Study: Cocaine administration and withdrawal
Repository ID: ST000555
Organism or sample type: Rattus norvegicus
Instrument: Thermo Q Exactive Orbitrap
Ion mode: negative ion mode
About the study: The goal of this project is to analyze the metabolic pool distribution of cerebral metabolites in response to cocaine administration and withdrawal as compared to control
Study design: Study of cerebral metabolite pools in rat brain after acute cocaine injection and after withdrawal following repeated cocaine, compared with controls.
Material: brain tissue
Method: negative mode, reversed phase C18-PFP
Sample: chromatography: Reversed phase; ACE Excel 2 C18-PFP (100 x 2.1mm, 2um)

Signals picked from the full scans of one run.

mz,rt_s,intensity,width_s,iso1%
793.5,269,1.1e4,1,51
354.2,269,6.9e3,2,-
943.8,270,1.4e4,3,34
493.3,271,5.3e4,2,32
598.8,271,1.3e4,3,37
621.0,271,8.7e3,4,49
965.4,271,6.8e3,2,76
235.2,271,4.3e4,2,-
515.3,271,3.1e4,2,33
528.3,271,1.4e4,3,52
599.0,271,1.3e4,3,37
621.2,271,8.5e3,3,50
550.4,271,6.5e3,2,51
987.5,271,6.4e3,4,-
424.2,272,3.0e4,2,29
439.2,272,6.5e3,6,-
355.2,272,3.0e4,2,38
166.1,272,2.4e4,2,-
392.3,272,1.6e4,2,-
367.2,272,9.6e3,2,40
393.3,272,7.9e3,3,-
461.2,272,7.1e3,2,-
444.3,273,3.2e4,2,33
268.1,273,7.1e3,3,-
951.9,273,1.3e4,4,29
761.4,273,1.2e4,2,-
436.3,273,8.5e3,2,46
466.4,273,6.7e3,3,-
341.2,274,1.5e4,2,24
952.4,274,1.1e4,3,-
736.5,274,9.6e3,3,49
607.5,274,6.6e3,3,64
279.2,274,3.4e4,2,-
255.2,274,3.2e4,2,14
281.3,274,2.0e4,2,24
356.7,274,9.1e3,7,-
174.3,274,6.9e3,2,-
246.1,275,2.2e4,3,22
211.1,275,1.7e4,2,-
215.2,275,1.6e4,2,-
283.2,275,1.1e4,6,-
505.4,275,6.3e3,7,-
403.3,275,2.5e4,2,24
307.2,275,1.5e4,2,28
950.8,275,9.4e3,2,-
379.1,275,6.0e3,14,38
157.1,276,5.0e4,2,-
476.3,276,7.0e3,4,-
262.1,277,1.0e4,2,27
272.9,277,6.2e3,11,-
278.2,278,2.2e4,2,-
187.2,278,1.1e4,2,-
621.5,278,2.8e4,2,39
310.3,278,7.4e3,2,-
291.2,278,6.0e3,6,-
463.4,279,8.6e3,2,-
377.0,279,4.6e4,2,28
609.4,279,1.7e4,2,55
586.3,279,1.1e4,2,-
421.2,279,8.5e3,4,-
482.4,279,6.2e3,2,-
587.0,280,2.9e4,3,45
299.3,280,2.6e4,2,19
649.4,280,1.2e4,3,29
338.2,280,1.2e4,2,-
399.1,280,9.4e3,3,-
671.3,280,7.7e3,4,61
627.3,280,7.5e3,2,-
416.9,280,2.6e4,2,-
439.2,280,1.7e4,2,-
667.4,280,1.4e4,2,-
279.3,280,1.4e4,3,-
668.4,280,1.1e4,1,-
689.4,280,1.0e4,3,36
500.7,280,7.8e3,2,-
644.9,280,7.7e3,4,56
475.2,280,7.4e3,3,-
795.4,280,6.7e3,4,-
373.2,280,6.4e3,9,31
431.1,280,6.1e3,3,-
522.5,281,8.9e3,3,55
228.5,281,8.8e3,3,-
545.1,281,7.0e3,4,-
375.2,281,7.9e3,2,-
424.3,282,7.9e3,4,-
335.2,283,5.7e4,2,24
440.5,283,8.6e3,12,-
492.2,283,7.7e3,3,-
357.1,283,2.1e4,3,-
470.1,283,8.6e3,2,-
225.1,283,7.6e3,7,-
382.3,283,6.4e3,3,-
339.3,284,7.0e3,2,-
271.2,284,7.0e3,2,-
272.8,284,6.7e3,10,-
407.2,284,5.9e3,5,-
422.3,284,5.0e4,2,23
315.2,284,1.4e4,3,-
401.1,284,7.6e3,12,-
488.0,284,7.1e3,2,-
395.2,285,6.8e3,3,-
206.9,285,6.7e3,5,-
790.9,285,6.3e3,4,52
301.2,286,1.1e4,2,24
250.8,286,1.3e4,13,-
425.2,287,2.3e4,2,41
356.2,287,1.9e4,2,-
213.1,287,1.6e4,2,18
320.3,287,6.6e3,3,-
303.2,287,7.8e3,3,-
281.2,287,7.5e3,3,-
359.3,288,4.0e4,2,32
355.2,288,9.8e3,3,-
349.2,288,6.5e3,2,-
374.3,289,2.6e4,2,27
227.1,289,1.6e4,2,-
502.2,289,1.2e4,2,46
348.1,289,9.0e3,2,-
350.1,289,6.1e3,2,-
464.9,289,6.0e3,3,-
294.1,289,9.2e3,6,-
527.6,289,6.6e3,5,-
317.2,290,1.2e4,3,-
209.1,290,7.3e3,2,-
405.3,290,1.9e4,2,-
406.3,290,1.2e4,3,-
402.3,290,8.6e3,7,-
427.3,290,6.4e3,3,-
345.5,291,3.5e4,2,23
344.5,291,2.7e4,2,-
343.5,291,2.0e4,2,-
342.5,291,1.4e4,2,-
260.2,291,1.4e4,3,-
334.5,291,1.1e4,8,-
341.5,291,8.1e3,2,-
340.4,291,7.2e3,2,-
999.8,291,2.5e4,2,-
857.2,291,2.3e4,2,-
861.4,291,1.0e4,2,-
339.4,291,8.0e3,2,-
452.3,291,5.9e3,2,-
156.1,292,3.4e4,2,-
419.1,292,1.6e4,2,-
336.3,292,1.1e4,2,-
453.4,292,9.1e3,2,45
912.3,292,8.4e3,3,-
441.3,292,8.4e3,2,-
524.8,292,7.3e3,5,-
760.2,292,6.7e3,4,-
213.1,292,4.6e4,2,18
335.3,292,2.7e4,2,-
693.5,292,2.2e4,1,30
337.3,292,1.8e4,2,34
325.3,292,1.1e4,2,-
877.0,292,6.4e3,2,-
197.1,293,7.2e3,3,-
455.4,293,3.3e4,1,30
287.2,293,2.9e4,2,15
239.1,293,1.1e4,3,-
383.3,293,9.7e3,2,-
899.1,293,9.1e3,3,21
309.3,293,8.3e3,3,-
180.2,293,7.5e3,2,-
963.5,293,6.5e3,4,-
431.3,293,5.9e3,4,-
397.3,294,3.8e4,2,-
357.3,294,1.0e4,3,-
395.2,294,8.7e3,2,-
394.2,294,8.4e3,2,-
446.2,294,6.3e3,2,-
229.0,294,2.9e4,3,-
298.3,294,2.1e4,3,-
481.2,294,9.2e3,2,-
479.4,294,6.8e3,2,-
465.3,294,6.0e3,2,-
236.1,294,2.9e4,2,28
380.4,294,2.6e4,2,-
381.3,294,2.4e4,2,31
520.4,294,1.4e4,2,-
649.3,294,7.8e3,3,-
303.1,294,6.3e3,3,-
964.5,295,2.0e4,2,-
187.3,295,1.6e4,2,-
257.2,295,1.4e4,2,-
398.3,295,1.4e4,3,-
195.2,295,1.4e4,2,-
379.1,295,9.8e3,2,-
881.8,295,8.6e3,2,-
890.6,295,6.5e3,4,-
260.1,295,3.0e4,3,30
281.2,295,1.2e4,2,27
449.3,295,1.1e4,1,-
451.1,295,9.4e3,3,-
183.1,296,1.6e4,2,-
975.5,296,1.4e4,2,-
312.3,296,1.0e4,3,-
433.2,296,9.4e3,3,-
390.2,296,8.1e3,3,-
593.2,296,7.5e3,4,-
982.5,296,6.4e3,4,-
